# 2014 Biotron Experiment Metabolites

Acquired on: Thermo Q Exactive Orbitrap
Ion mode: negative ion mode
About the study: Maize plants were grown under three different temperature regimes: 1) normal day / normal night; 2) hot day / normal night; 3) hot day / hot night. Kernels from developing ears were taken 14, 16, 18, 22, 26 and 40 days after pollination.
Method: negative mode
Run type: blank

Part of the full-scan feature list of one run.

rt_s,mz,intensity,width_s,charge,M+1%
1024,106.028,5.4e5,10,-,-
1024,141.028,2.8e5,13,-,-
1024,118.041,1.0e7,9,1,7
1024,120.020,7.8e6,11,-,-
1024,144.044,5.7e6,9,1,7
1024,130.028,4.6e6,7,-,-
1024,105.033,4.4e6,9,-,-
1024,115.030,2.6e6,13,-,-
1024,167.036,2.5e6,7,-,-
1024,181.052,1.4e6,7,1,12
1024,158.059,1.3e6,8,1,8
1024,82.017,1.2e6,9,-,-
1024,156.044,1.1e6,7,-,-
1024,183.055,1.1e6,7,-,-
1024,171.068,1.0e6,7,-,-
1024,143.049,1.0e6,9,-,-
1024,123.020,9.9e5,9,-,-
1024,145.039,8.9e5,9,-,-
1024,105.045,6.4e5,10,-,-
1024,94.041,5.4e5,10,-,-
1024,115.013,4.5e5,12,-,-
1024,197.070,2.7e5,6,-,-
1024,94.029,2.3e5,9,-,-
1024,185.066,2.2e5,5,-,-
1025,121.028,3.5e6,8,-,-
1025,154.028,2.6e6,8,-,-
1025,168.044,1.7e6,7,-,-
1025,131.012,1.6e6,7,-,-
1025,154.041,1.3e6,9,-,-
1025,133.028,1.1e6,7,-,-
1025,94.004,1.0e6,9,-,-
1025,109.040,9.7e5,8,-,-
1025,117.009,8.3e5,9,-,-
1025,117.046,8.0e5,10,-,-
1025,131.025,5.8e5,3,-,-
1025,166.041,5.5e5,7,-,-
1025,195.055,5.2e5,6,-,-
1025,172.039,5.2e5,6,-,-
1025,141.033,4.9e5,13,-,-
1025,170.059,4.3e5,7,-,-
